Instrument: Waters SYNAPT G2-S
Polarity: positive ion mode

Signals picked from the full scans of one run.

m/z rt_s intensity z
129.015 27 5.2e4 1
110.009 27 3.4e4 -
183.964 28 8.0e4 -
185.962 28 1.2e4 -
143.081 33 1.1e5 -
132.077 33 3.4e4 -
114.066 33 2.1e4 -
225.123 33 9.8e3 -
203.150 34 2.5e4 -
381.079 34 1.8e4 1
198.087 34 1.3e4 -
543.131 34 8.7e3 -
229.119 35 3.4e4 1
127.050 35 2.5e4 -
140.070 35 2.1e4 -
170.093 35 8.5e3 -
286.140 37 4.1e4 1
212.103 37 1.9e4 1
211.069 37 1.6e4 -
173.092 37 1.4e4 -
189.087 37 1.1e4 -
283.041 37 1.1e4 -
123.055 37 1.1e4 -
215.016 38 5.8e4 1
130.050 38 1.4e4 -
114.055 38 1.1e4 1
333.140 39 2.6e4 -
116.070 39 1.0e4 -
165.102 39 1.0e4 -
231.097 40 3.1e4 -
160.133 40 1.9e4 -
196.060 40 1.4e4 1
361.171 40 1.1e4 1
167.093 40 1.1e4 -
259.128 41 4.2e4 1
469.105 41 3.7e4 -
186.087 41 2.5e4 -
267.058 41 1.9e4 -
213.123 41 1.3e4 -
209.055 41 1.1e4 -
146.092 42 1.7e5 1
217.129 42 1.4e5 1
130.086 42 2.6e4 1
217.154 42 2.4e4 -
121.039 42 1.0e4 -
158.117 43 1.8e6 1
204.123 43 1.1e5 1
139.050 43 1.0e5 1
314.123 43 6.1e4 1
150.077 43 4.1e4 -
294.144 43 1.7e4 -
195.112 43 1.6e4 -
356.133 43 1.5e4 -
188.103 43 1.4e4 -
138.091 43 1.4e4 -
121.065 43 1.3e4 -
169.035 43 1.1e4 -
245.149 43 9.2e3 -
166.072 44 1.3e5 -
123.055 44 6.9e4 -
230.124 44 2.2e4 -
283.139 44 2.2e4 -
190.119 44 2.2e4 -
343.160 44 1.7e4 1
207.113 44 1.2e4 -
301.150 45 4.2e4 1
228.098 45 4.0e4 -
342.154 45 2.7e4 -
130.050 46 2.2e4 -
212.053 46 1.6e4 -
215.016 46 1.5e4 -
169.061 46 1.5e4 -
345.092 46 8.9e3 -
340.063 47 2.4e4 1
311.037 47 1.7e4 1
327.011 47 1.5e4 -
182.081 47 1.2e4 -
113.023 47 1.1e4 -
230.113 47 9.7e3 1
294.100 47 9.3e3 -
255.134 48 1.1e5 -
202.118 48 8.9e4 1
126.091 48 1.7e4 -
159.076 48 1.6e4 -
240.095 48 1.1e4 -
201.087 48 8.9e3 -
517.094 48 8.8e3 -
332.133 49 7.7e4 1
158.092 49 4.0e4 -
142.050 51 2.0e4 -
301.150 51 1.8e4 -
264.053 51 9.5e3 -
184.108 51 9.4e3 -
170.081 52 2.2e4 -
526.126 52 1.1e4 -
314.123 52 1.1e4 1
344.133 53 1.9e4 1
136.076 53 1.9e4 -
160.108 53 1.7e4 -
182.081 53 1.7e4 -
168.102 53 1.5e4 -
384.150 53 1.3e4 1
238.093 53 1.3e4 1
165.055 53 1.2e4 -
241.155 53 1.1e4 -
119.049 53 1.1e4 -
123.044 53 1.1e4 -
151.075 53 9.7e3 1
200.103 54 1.3e4 -
262.038 54 1.1e4 -
231.084 54 9.9e3 -
216.032 54 9.2e3 -
271.140 55 1.1e6 1
353.134 55 5.1e4 1
204.134 55 4.3e4 -
229.129 55 2.4e4 -
166.097 55 1.7e4 -
235.119 55 1.6e4 1
253.129 55 1.6e4 -
181.061 56 4.5e4 -
252.072 56 4.0e4 -
297.057 56 1.2e4 -
289.150 57 2.1e4 -
245.160 57 8.8e3 -
248.149 58 1.2e5 1
285.101 60 9.8e3 -
267.134 61 2.7e6 1
174.123 61 1.9e5 -
365.173 61 1.5e4 1
172.097 61 8.8e3 -
130.086 61 8.6e3 1
268.104 62 9.1e4 1
136.062 62 6.6e4 -
326.086 63 4.9e4 1
245.160 64 1.0e4 1
136.039 65 3.0e5 1
154.050 65 9.4e4 -
330.059 65 2.8e4 -
297.144 65 1.3e4 1
152.057 65 1.0e4 -
185.092 67 1.9e4 -
196.096 67 1.4e4 -
303.112 67 8.5e3 -
153.066 68 4.4e5 1
343.063 69 2.3e4 1
359.037 69 1.4e4 1
276.144 70 4.1e4 1
239.100 70 2.0e4 1
271.140 70 1.8e4 1
166.050 71 1.9e4 -
112.076 71 1.4e4 -
184.060 71 1.2e4 1
142.086 72 1.6e4 -
152.034 73 1.4e4 -
226.155 73 1.3e4 -
265.085 73 1.1e4 -
257.113 74 1.3e4 -
140.082 75 2.2e4 -
155.081 75 2.1e4 -
218.138 75 1.7e4 -
203.081 75 1.5e4 1
215.102 75 1.0e4 -
128.070 75 9.8e3 -
221.091 75 9.5e3 -
275.110 76 2.6e4 -
139.050 76 2.0e4 -
177.102 77 7.1e4 -
229.154 77 6.4e4 1
303.112 77 1.6e4 -
184.097 77 1.1e4 -
256.081 77 1.0e4 -
144.065 78 1.6e4 -
140.070 78 1.1e4 -
542.255 78 9.2e3 -
338.086 79 4.7e4 1
153.041 79 4.0e4 -
284.171 79 9.0e3 -
215.048 80 2.6e4 -
290.134 80 2.2e4 -
313.139 80 1.1e4 -
295.128 80 9.2e3 -
226.119 80 8.9e3 -
166.072 81 8.3e4 -
262.165 81 6.4e4 -
283.139 83 3.2e4 1
112.075 83 1.9e4 -
150.091 83 1.7e4 -
239.100 83 9.2e3 -
285.155 84 1.6e5 1
166.086 84 3.0e4 -
281.149 84 1.9e4 -
350.123 84 1.8e4 -
132.065 84 1.7e4 1
297.108 84 1.1e4 -
136.061 84 8.6e3 -
254.102 85 8.1e4 1
245.149 85 3.6e4 1
247.129 85 3.2e4 -
199.107 85 2.5e4 -
568.271 85 1.9e4 -
473.176 85 1.8e4 -
179.048 85 1.4e4 -
302.170 85 1.1e4 -
118.086 85 1.0e4 -
127.039 86 2.7e5 1
382.076 86 2.1e5 1
303.070 86 8.9e4 -
206.044 86 6.8e4 -
325.053 86 4.0e4 -
367.149 86 3.5e4 -
181.097 86 1.3e4 1
341.026 86 1.1e4 -
178.050 86 1.0e4 -
126.091 87 4.5e4 -
172.097 87 1.9e4 1
440.213 87 1.5e4 -
285.144 87 1.3e4 -
213.123 87 1.2e4 -
169.097 87 9.6e3 -
253.116 87 8.5e3 -
120.081 88 4.8e4 -
310.128 88 2.3e4 -
366.117 88 1.6e4 -
343.161 88 1.0e4 -
297.144 89 3.7e6 1
227.102 89 3.6e4 -
192.101 89 2.9e4 -
255.133 89 1.9e4 1
261.123 89 1.8e4 -
253.154 89 1.6e4 -
180.088 89 1.3e4 -
281.107 89 9.1e3 -
202.107 90 7.1e4 -
184.097 90 4.2e4 1
287.160 90 3.2e4 -
189.087 90 2.5e4 -
242.100 90 1.8e4 -
243.134 90 1.5e4 -
116.070 90 1.1e4 -
268.117 90 9.9e3 -
241.154 90 9.0e3 -
279.133 91 4.6e4 1
283.129 91 1.1e4 -
198.112 92 1.3e4 -
273.144 92 1.1e4 -
325.139 93 6.7e4 -
226.107 93 5.9e4 1
280.165 93 1.9e4 -
129.054 93 1.7e4 -
330.081 93 1.4e4 -
132.065 93 1.4e4 -
154.050 93 9.3e3 -
206.045 94 1.2e6 1
178.050 94 2.1e5 -
311.160 94 1.8e5 -
188.034 94 1.7e5 -
160.039 94 1.3e5 -
132.044 94 1.7e4 -
247.128 95 3.4e4 1
201.123 95 1.7e4 -
136.062 95 1.2e4 -
232.154 95 1.2e4 -
204.068 96 2.3e4 -
240.123 97 2.9e4 -
382.149 97 2.3e4 1
229.154 97 2.2e4 1
188.071 97 1.9e4 -
304.150 97 1.9e4 -
190.086 97 1.7e4 -
186.058 97 1.4e4 -
151.039 97 1.1e4 -
116.070 97 1.0e4 -
198.123 97 1.0e4 -
146.060 97 1.0e4 -
269.149 97 9.7e3 -
236.091 97 9.2e3 -
132.102 97 8.8e3 -
610.317 99 2.1e4 -
190.050 100 2.8e5 1
144.044 100 5.6e4 1
172.039 100 4.6e4 -
281.112 100 3.0e4 -
326.086 100 2.5e4 -
305.159 100 1.9e4 -
150.055 100 1.8e4 -
209.128 101 2.8e4 -
235.107 101 1.1e4 -
145.087 102 3.0e4 -
585.287 102 1.0e4 -
154.086 103 1.4e4 -
210.112 103 9.2e3 -
338.087 104 1.0e6 1
162.055 104 3.0e5 1
307.077 105 1.1e4 -
147.044 107 4.5e4 -
185.081 107 1.8e4 -
179.070 107 1.3e4 -
119.049 107 1.2e4 -
310.164 107 1.1e4 -
241.086 107 9.4e3 1
332.133 107 9.3e3 -
239.139 108 6.5e4 -
134.096 108 3.3e4 -
197.128 108 1.8e4 1
208.096 108 1.7e4 -
236.091 108 1.3e4 1
377.145 109 1.2e5 -
227.127 109 2.2e4 -
168.113 109 2.0e4 -
217.097 109 1.8e4 1
209.117 109 1.3e4 -
411.161 109 1.2e4 -
191.106 109 8.6e3 -
263.102 110 2.5e4 1
157.076 110 1.9e4 -
203.081 110 1.4e4 -
245.092 110 1.4e4 1
221.091 110 1.2e4 -
175.086 110 1.1e4 1
130.065 110 8.8e3 1
366.154 112 6.4e5 -
164.070 112 1.9e5 -
190.122 112 6.4e4 -
263.139 112 3.2e4 1
118.065 113 6.7e4 1
177.054 113 1.1e4 -
269.149 113 9.9e3 -
116.070 113 9.7e3 -
188.074 115 4.8e5 1
226.143 115 5.0e4 -
279.133 116 1.2e5 -
175.123 116 6.2e4 -
237.123 116 6.1e4 -
251.139 116 3.2e4 -
219.112 116 2.6e4 -
319.126 116 2.4e4 -
148.112 116 2.3e4 -
191.118 116 2.2e4 -
192.102 116 2.1e4 -
134.096 116 1.7e4 -
261.123 116 1.2e4 -
350.101 118 6.8e4 1
497.132 118 5.1e4 -
453.142 118 3.8e4 -
275.069 118 3.1e4 -
189.033 118 1.7e4 -
162.055 119 4.3e4 -
197.117 119 1.7e4 -
226.143 121 7.3e4 1
428.188 121 2.9e4 1
234.148 121 2.4e4 1
444.160 121 1.2e4 -
180.138 121 1.0e4 -
109.101 121 9.3e3 -
172.097 123 5.7e4 -
297.144 123 2.6e4 1
251.139 123 1.3e4 -
255.133 123 1.1e4 -
257.080 125 1.0e5 1
433.112 125 5.8e4 -
146.060 125 3.3e4 -
295.077 125 1.7e4 -
301.211 126 3.1e4 -
182.117 126 1.0e4 -
225.110 126 1.0e4 -
215.117 126 9.9e3 1
253.154 126 8.8e3 -
180.102 127 3.3e4 -
208.097 127 1.5e4 -
182.128 128 2.3e4 -
170.096 128 1.1e4 1
240.159 131 2.2e4 -
431.096 132 4.7e4 -
297.144 132 3.7e4 1
255.065 132 2.8e4 -
319.126 132 1.3e4 -
239.139 132 1.1e4 -
216.123 133 2.4e4 1
238.105 133 1.0e4 1
109.065 136 9.2e3 -
267.079 137 1.8e4 -
266.138 137 9.5e3 -
121.028 137 9.3e3 -
130.065 138 2.1e5 -
182.129 138 8.9e4 1
257.080 140 1.9e5 1
433.112 140 1.9e4 1
455.093 140 1.5e4 -
226.143 145 3.6e4 1
208.094 145 2.7e4 -
186.112 145 1.8e4 1
271.060 146 1.0e5 1
447.091 147 2.0e5 1
477.102 147 2.0e4 -
344.206 147 1.7e4 -
224.128 147 8.9e3 -
316.211 149 2.0e4 1
234.149 150 1.4e4 1
273.075 152 8.0e4 1
449.107 152 4.1e4 1
